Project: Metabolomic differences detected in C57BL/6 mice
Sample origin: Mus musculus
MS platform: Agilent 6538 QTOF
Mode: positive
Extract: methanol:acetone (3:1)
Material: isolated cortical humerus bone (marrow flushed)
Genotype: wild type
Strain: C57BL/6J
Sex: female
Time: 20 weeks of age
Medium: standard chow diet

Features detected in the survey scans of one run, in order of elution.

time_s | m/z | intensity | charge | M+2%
207 | 599.846 | 2.6e3 | - | -
207 | 855.819 | 2.4e3 | - | -
207 | 589.348 | 2.1e3 | - | -
207 | 726.802 | 1.8e3 | - | -
207 | 562.368 | 1.8e3 | - | -
207 | 273.178 | 1.7e3 | - | -
207 | 184.883 | 1.4e3 | - | -
207 | 1014.734 | 1.3e3 | - | -
208 | 603.335 | 5.7e3 | 2 | -
208 | 614.379 | 4.5e3 | 1 | -
208 | 595.850 | 4.0e3 | - | -
208 | 709.819 | 3.5e3 | - | -
208 | 803.813 | 3.5e3 | - | -
208 | 777.808 | 3.0e3 | - | -
208 | 770.841 | 2.9e3 | - | -
208 | 437.183 | 2.7e3 | - | -
208 | 395.886 | 2.1e3 | - | -
208 | 424.027 | 1.8e3 | - | -
208 | 369.880 | 1.7e3 | - | -
208 | 1126.747 | 1.7e3 | - | -
208 | 1117.741 | 1.7e3 | - | -
208 | 616.830 | 1.4e3 | - | -
210 | 312.009 | 5.8e3 | - | -
210 | 606.389 | 5.5e3 | 1 | -
210 | 614.371 | 5.1e3 | 1 | -
210 | 452.210 | 4.7e3 | - | -
210 | 702.859 | 4.2e3 | - | -
210 | 585.866 | 3.9e3 | - | -
210 | 622.362 | 2.6e3 | 2 | -
210 | 282.271 | 2.4e3 | - | -
210 | 751.803 | 2.0e3 | - | -
210 | 829.824 | 1.9e3 | - | -
210 | 184.089 | 1.9e3 | - | -
210 | 1023.757 | 1.9e3 | - | -
210 | 1075.756 | 1.8e3 | 1 | -
210 | 436.849 | 1.8e3 | - | -
210 | 653.952 | 1.7e3 | - | -
210 | 914.793 | 1.4e3 | - | -
210 | 1212.734 | 1.1e3 | - | -
211 | 208.152 | 6.4e3 | - | -
211 | 472.898 | 5.3e3 | - | -
211 | 446.886 | 5.1e3 | - | -
211 | 676.854 | 4.1e3 | - | -
211 | 641.833 | 3.3e3 | - | -
211 | 651.855 | 3.2e3 | - | -
211 | 777.799 | 2.8e3 | - | -
211 | 617.357 | 2.2e3 | - | -
211 | 990.782 | 2.0e3 | 1 | -
211 | 1032.770 | 2.0e3 | - | -
211 | 752.804 | 1.8e3 | - | -
211 | 683.812 | 1.8e3 | - | -
211 | 1100.757 | 1.7e3 | - | -
211 | 1133.720 | 1.7e3 | - | -
211 | 669.357 | 1.7e3 | - | -
211 | 945.738 | 1.4e3 | - | -
211 | 242.277 | 1.3e3 | - | -
211 | 1040.741 | 1.3e3 | - | -
211 | 186.907 | 1.3e3 | - | -
211 | 1194.754 | 1.2e3 | - | -
211 | 1295.703 | 1.1e3 | - | -
211 | 1269.703 | 1.1e3 | - | -
213 | 598.842 | 4.2e3 | - | -
213 | 628.903 | 3.6e3 | - | -
213 | 838.824 | 3.0e3 | - | -
213 | 693.843 | 3.0e3 | - | -
213 | 871.798 | 2.6e3 | 1 | -
213 | 575.875 | 2.4e3 | - | -
213 | 731.337 | 2.4e3 | - | -
213 | 744.848 | 2.3e3 | - | -
213 | 317.209 | 2.1e3 | - | -
213 | 880.814 | 1.9e3 | - | -
213 | 930.773 | 1.8e3 | - | -
213 | 1007.767 | 1.8e3 | - | -
213 | 598.340 | 1.6e3 | - | -
213 | 1143.742 | 1.6e3 | - | -
213 | 1108.719 | 1.4e3 | - | -
213 | 1042.787 | 1.3e3 | - | -
213 | 1168.745 | 1.3e3 | - | -
213 | 1150.703 | 1.2e3 | - | -
214 | 565.349 | 4.5e3 | - | -
214 | 561.865 | 4.2e3 | - | -
214 | 634.865 | 3.5e3 | - | -
214 | 569.848 | 3.1e3 | - | -
214 | 913.778 | 2.4e3 | - | -
214 | 887.772 | 2.3e3 | - | -
214 | 981.768 | 2.1e3 | - | -
214 | 589.812 | 2.0e3 | - | -
214 | 862.778 | 1.9e3 | - | -
214 | 1049.760 | 1.8e3 | - | -
214 | 906.812 | 1.7e3 | - | -
214 | 1013.729 | 1.5e3 | - | -
215 | 160.127 | 4.8e3 | - | -
215 | 718.835 | 4.0e3 | - | -
215 | 786.826 | 3.6e3 | - | -
215 | 577.863 | 3.6e3 | 2 | -
215 | 803.803 | 2.8e3 | 1 | -
215 | 922.796 | 2.7e3 | 1 | -
215 | 617.858 | 2.5e3 | - | -
215 | 505.860 | 2.4e3 | - | -
215 | 819.786 | 2.3e3 | - | -
215 | 368.864 | 2.3e3 | - | -
215 | 442.222 | 2.2e3 | - | -
215 | 939.781 | 2.1e3 | 1 | -
215 | 812.830 | 1.9e3 | - | -
215 | 653.267 | 1.9e3 | - | -
215 | 1092.741 | 1.5e3 | - | -
215 | 558.852 | 1.5e3 | - | -
215 | 1158.711 | 1.5e3 | - | -
215 | 1184.728 | 1.4e3 | 1 | -
215 | 762.818 | 1.4e3 | - | -
215 | 1134.742 | 1.3e3 | - | -
217 | 637.295 | 6.0e3 | 1 | -
217 | 854.809 | 3.3e3 | - | -
217 | 845.791 | 2.7e3 | - | -
217 | 437.874 | 2.6e3 | - | -
217 | 715.361 | 2.3e3 | - | -
217 | 1006.760 | 2.3e3 | - | -
217 | 929.756 | 2.2e3 | - | -
217 | 327.984 | 2.2e3 | - | -
217 | 954.746 | 2.1e3 | - | -
217 | 600.323 | 2.0e3 | - | -
217 | 1074.750 | 1.7e3 | - | -
217 | 974.808 | 1.4e3 | - | -
217 | 1160.729 | 1.4e3 | - | -
217 | 973.765 | 1.3e3 | - | -
217 | 331.204 | 1.3e3 | - | -
217 | 1015.741 | 1.2e3 | - | -
217 | 1228.706 | 1.1e3 | - | -
218 | 498.891 | 5.8e3 | - | -
218 | 625.854 | 4.4e3 | - | -
218 | 658.897 | 4.4e3 | - | -
218 | 583.873 | 4.4e3 | - | -
218 | 734.812 | 3.5e3 | - | -
218 | 802.797 | 3.3e3 | - | -
218 | 639.940 | 2.4e3 | - | -
218 | 571.843 | 2.1e3 | - | -
218 | 268.257 | 2.0e3 | - | -
218 | 955.766 | 1.8e3 | - | -
218 | 919.722 | 1.7e3 | - | -
218 | 1023.745 | 1.6e3 | - | -
218 | 1252.700 | 1.4e3 | 1 | -
218 | 1311.672 | 1.3e3 | - | -
218 | 326.889 | 1.2e3 | - | -
219 | 488.867 | 5.2e3 | - | -
219 | 776.790 | 4.7e3 | - | -
219 | 860.754 | 2.8e3 | 1 | -
219 | 896.790 | 2.8e3 | - | -
219 | 227.950 | 2.5e3 | - | -
219 | 964.778 | 2.3e3 | - | -
219 | 213.144 | 2.1e3 | - | -
219 | 1048.743 | 2.1e3 | - | -
219 | 381.073 | 2.0e3 | - | -
219 | 1065.730 | 1.9e3 | 1 | -
219 | 1091.729 | 1.7e3 | - | -
219 | 615.820 | 1.6e3 | - | -
219 | 284.326 | 1.4e3 | - | -
221 | 174.934 | 5.8e3 | - | -
221 | 628.398 | 4.9e3 | - | -
221 | 666.822 | 2.8e3 | - | -
221 | 617.366 | 2.6e3 | - | -
221 | 661.945 | 1.9e3 | - | -
221 | 1081.709 | 1.7e3 | - | -
221 | 914.771 | 1.7e3 | - | -
221 | 1024.760 | 1.5e3 | - | -
221 | 310.303 | 1.5e3 | - | -
221 | 1242.673 | 1.2e3 | - | -
222 | 624.846 | 6.2e3 | - | -
222 | 446.879 | 6.2e3 | - | -
222 | 595.349 | 5.0e3 | - | -
222 | 589.339 | 4.9e3 | - | -
222 | 582.856 | 4.4e3 | - | -
222 | 514.872 | 3.6e3 | - | -
222 | 786.816 | 3.6e3 | - | -
222 | 870.786 | 3.6e3 | - | -
222 | 644.373 | 3.3e3 | 2 | -
222 | 462.862 | 3.2e3 | - | -
222 | 310.910 | 2.7e3 | - | -
222 | 793.777 | 2.6e3 | - | -
222 | 268.052 | 2.6e3 | - | -
222 | 903.748 | 2.2e3 | - | -
222 | 379.907 | 1.8e3 | - | -
222 | 846.784 | 1.7e3 | - | -
222 | 1200.694 | 1.7e3 | 1 | -
222 | 1132.700 | 1.7e3 | - | -
222 | 1116.726 | 1.7e3 | - | -
222 | 971.736 | 1.7e3 | - | -
222 | 1169.668 | 1.6e3 | - | -
222 | 930.752 | 1.6e3 | - | -
222 | 1175.695 | 1.6e3 | - | -
222 | 121.964 | 1.5e3 | - | -
222 | 1123.681 | 1.5e3 | - | -
222 | 1217.673 | 1.4e3 | - | -
222 | 741.767 | 1.3e3 | - | -
223 | 608.866 | 5.8e3 | - | -
223 | 636.391 | 5.2e3 | 2 | -
223 | 760.812 | 4.5e3 | - | -
223 | 818.770 | 3.1e3 | - | -
223 | 158.092 | 3.1e3 | - | -
223 | 938.775 | 2.9e3 | - | -
223 | 725.789 | 2.8e3 | - | -
223 | 912.770 | 2.6e3 | - | -
223 | 980.753 | 2.6e3 | - | -
223 | 422.875 | 2.3e3 | - | -
223 | 1014.711 | 2.2e3 | - | -
223 | 1165.676 | 2.1e3 | - | -
223 | 1090.725 | 2.1e3 | - | -
223 | 997.742 | 2.0e3 | - | -
223 | 521.831 | 1.9e3 | - | -
223 | 710.802 | 1.8e3 | - | -
223 | 1106.696 | 1.6e3 | - | -
223 | 878.748 | 1.4e3 | - | -
225 | 511.209 | 6.0e3 | - | -
225 | 556.856 | 5.7e3 | - | -
225 | 692.827 | 5.2e3 | - | -
225 | 750.783 | 3.5e3 | 1 | -
225 | 463.873 | 3.3e3 | - | -
225 | 844.779 | 3.2e3 | - | -
225 | 828.802 | 3.0e3 | - | -
225 | 244.921 | 2.9e3 | - | -
225 | 626.838 | 2.9e3 | - | -
225 | 188.031 | 2.6e3 | - | -
225 | 777.799 | 2.4e3 | - | -
225 | 1064.718 | 2.0e3 | - | -
225 | 996.731 | 1.9e3 | - | -
225 | 1149.693 | 1.6e3 | 1 | -
225 | 479.851 | 1.5e3 | - | -
225 | 1184.712 | 1.4e3 | - | -
226 | 218.915 | 5.8e3 | - | -
226 | 682.794 | 3.3e3 | - | -
226 | 603.831 | 2.6e3 | - | -
226 | 438.850 | 2.5e3 | - | -
226 | 886.758 | 2.5e3 | - | -
226 | 928.741 | 2.4e3 | - | -
226 | 809.750 | 2.0e3 | - | -
226 | 1107.705 | 2.0e3 | - | -
226 | 1022.735 | 2.0e3 | - | -
226 | 1038.706 | 1.9e3 | 1 | -
226 | 453.846 | 1.9e3 | - | -
226 | 1013.716 | 1.8e3 | - | -
226 | 747.480 | 1.8e3 | - | -
226 | 988.699 | 1.7e3 | - | -
226 | 370.864 | 1.7e3 | - | -
226 | 726.773 | 1.7e3 | - | -
226 | 1097.677 | 1.6e3 | 1 | -
226 | 1174.682 | 1.5e3 | - | -
226 | 1124.689 | 1.3e3 | - | -
228 | 546.823 | 3.2e3 | - | -
228 | 659.397 | 3.0e3 | - | -
228 | 834.750 | 2.6e3 | 1 | 74
228 | 682.803 | 2.6e3 | - | -
228 | 700.768 | 2.4e3 | - | -
228 | 163.130 | 2.3e3 | - | -
228 | 978.668 | 2.0e3 | - | -
228 | 768.756 | 1.9e3 | - | -
228 | 240.230 | 1.8e3 | - | -
228 | 480.834 | 1.7e3 | - | -
228 | 564.795 | 1.7e3 | - | -
228 | 1004.685 | 1.7e3 | - | -
228 | 598.391 | 1.6e3 | - | -
228 | 1056.697 | 1.5e3 | - | -
228 | 783.746 | 1.3e3 | - | -
229 | 614.810 | 4.3e3 | - | -
229 | 850.725 | 2.6e3 | - | -
229 | 206.890 | 2.4e3 | - | -
229 | 632.782 | 2.4e3 | - | -
229 | 902.741 | 2.3e3 | - | -
229 | 593.848 | 2.2e3 | - | -
229 | 920.711 | 2.0e3 | - | -
229 | 775.357 | 1.9e3 | - | -
229 | 852.719 | 1.8e3 | - | -
229 | 391.188 | 1.6e3 | - | -
229 | 1166.674 | 1.3e3 | - | -
229 | 816.692 | 1.2e3 | - | -
230 | 664.426 | 6.3e3 | 2 | -
230 | 436.856 | 5.6e3 | - | -
230 | 630.789 | 3.8e3 | - | -
230 | 426.825 | 3.3e3 | - | -
230 | 698.771 | 3.2e3 | - | -
230 | 681.323 | 3.1e3 | - | -
230 | 478.838 | 3.1e3 | - | -
230 | 185.162 | 2.4e3 | - | -
230 | 672.771 | 2.1e3 | - | -
230 | 697.292 | 2.1e3 | - | -
230 | 684.795 | 2.0e3 | - | -
230 | 952.662 | 1.7e3 | - | -
230 | 1044.657 | 1.7e3 | - | -
230 | 1030.687 | 1.6e3 | - | -
230 | 945.727 | 1.6e3 | - | -
230 | 275.886 | 1.4e3 | - | -
230 | 930.734 | 1.4e3 | - | -
230 | 987.714 | 1.4e3 | - | -
230 | 926.663 | 1.4e3 | - | -
230 | 950.655 | 1.4e3 | - | -
230 | 1112.636 | 1.2e3 | - | -
232 | 318.157 | 3.9e3 | - | -
232 | 607.871 | 3.3e3 | - | -
232 | 834.740 | 2.5e3 | - | -
232 | 494.814 | 2.2e3 | - | -
232 | 669.941 | 2.1e3 | 2 | -
232 | 976.666 | 1.9e3 | - | -
232 | 342.862 | 1.9e3 | - | -
232 | 866.699 | 1.8e3 | - | -
232 | 688.741 | 1.7e3 | - | -
232 | 496.811 | 1.7e3 | - | -
232 | 662.455 | 1.5e3 | - | -
232 | 798.713 | 1.5e3 | - | -
232 | 639.378 | 1.4e3 | - | -
232 | 1072.673 | 1.4e3 | - | -
232 | 893.712 | 1.4e3 | - | -
232 | 1088.650 | 1.4e3 | - | -
232 | 730.726 | 1.3e3 | - | -
233 | 410.854 | 3.4e3 | - | -
233 | 562.797 | 3.1e3 | - | -
233 | 630.780 | 3.0e3 | - | -
233 | 149.110 | 2.7e3 | - | -
233 | 740.754 | 2.5e3 | - | -
233 | 742.752 | 2.2e3 | - | -
233 | 894.708 | 2.0e3 | - | -
233 | 647.865 | 2.0e3 | - | -
233 | 910.681 | 1.9e3 | - | -
233 | 868.703 | 1.9e3 | - | -
233 | 222.864 | 1.9e3 | - | -
233 | 690.741 | 1.8e3 | - | -
233 | 1138.644 | 1.8e3 | - | -
233 | 412.844 | 1.8e3 | - | -
233 | 442.800 | 1.8e3 | - | -
233 | 620.758 | 1.7e3 | - | -
233 | 578.774 | 1.6e3 | - | -
233 | 908.681 | 1.6e3 | - | -
233 | 1070.662 | 1.6e3 | - | -
233 | 1020.643 | 1.4e3 | - | -
233 | 757.736 | 1.1e3 | - | -
234 | 658.398 | 5.5e3 | 2 | -
234 | 625.846 | 3.6e3 | - | -
234 | 714.748 | 2.3e3 | - | -
234 | 918.703 | 2.0e3 | - | -
234 | 826.721 | 1.9e3 | - | -
234 | 1096.673 | 1.6e3 | - | -
234 | 266.840 | 1.6e3 | - | -
234 | 884.676 | 1.5e3 | - | -
234 | 842.692 | 1.4e3 | - | -
234 | 522.809 | 1.3e3 | - | -
236 | 617.357 | 4.4e3 | 2 | -
236 | 666.391 | 4.4e3 | 1 | -
236 | 317.953 | 2.6e3 | - | -
236 | 1012.701 | 2.4e3 | - | -
236 | 918.716 | 1.9e3 | - | -
236 | 1155.631 | 1.4e3 | - | -
236 | 732.720 | 1.4e3 | - | -
237 | 708.800 | 5.1e3 | - | -
237 | 368.864 | 4.9e3 | - | -
237 | 669.302 | 2.9e3 | - | -
237 | 605.883 | 2.7e3 | - | -
237 | 808.740 | 2.5e3 | - | -
237 | 902.730 | 2.3e3 | 1 | -
237 | 301.979 | 2.2e3 | - | -
237 | 1002.677 | 1.5e3 | - | -
237 | 840.692 | 1.4e3 | - | -
237 | 977.677 | 1.4e3 | - | -
237 | 1061.645 | 1.2e3 | - | -
238 | 572.824 | 4.3e3 | - | -
238 | 792.758 | 4.1e3 | - | -
238 | 656.792 | 3.6e3 | 1 | -
238 | 190.908 | 3.5e3 | - | -
238 | 124.920 | 3.1e3 | - | -
238 | 672.762 | 3.0e3 | - | -
238 | 766.762 | 3.0e3 | - | -
238 | 844.774 | 2.7e3 | - | -
238 | 782.734 | 2.7e3 | - | -
238 | 217.097 | 2.3e3 | - | -
238 | 149.115 | 2.0e3 | - | -
238 | 960.690 | 1.9e3 | - | -
238 | 824.712 | 1.9e3 | - | -
238 | 892.707 | 1.9e3 | - | -
238 | 1054.680 | 1.8e3 | - | -
238 | 1140.650 | 1.8e3 | - | -
238 | 1148.676 | 1.7e3 | - | -
238 | 1028.679 | 1.4e3 | - | -
238 | 1190.660 | 1.3e3 | - | -
238 | 1071.665 | 1.2e3 | - | -
240 | 462.855 | 5.0e3 | - | -
240 | 139.910 | 4.9e3 | - | -
240 | 640.812 | 4.6e3 | - | -
240 | 629.880 | 4.5e3 | - | -
240 | 368.871 | 4.4e3 | - | -
240 | 504.843 | 3.8e3 | - | -
240 | 615.863 | 3.3e3 | - | -
240 | 650.843 | 2.9e3 | - | -
240 | 264.839 | 2.9e3 | - | -
240 | 876.726 | 2.7e3 | 1 | -
240 | 520.815 | 2.6e3 | - | -
240 | 646.759 | 2.6e3 | - | -
240 | 611.357 | 2.5e3 | - | -
240 | 384.837 | 2.4e3 | - | -
240 | 621.893 | 2.3e3 | - | -
240 | 944.715 | 2.2e3 | - | -
240 | 284.044 | 2.0e3 | - | -
240 | 986.699 | 2.0e3 | - | -
240 | 454.824 | 1.9e3 | - | -
240 | 934.683 | 1.9e3 | - | -
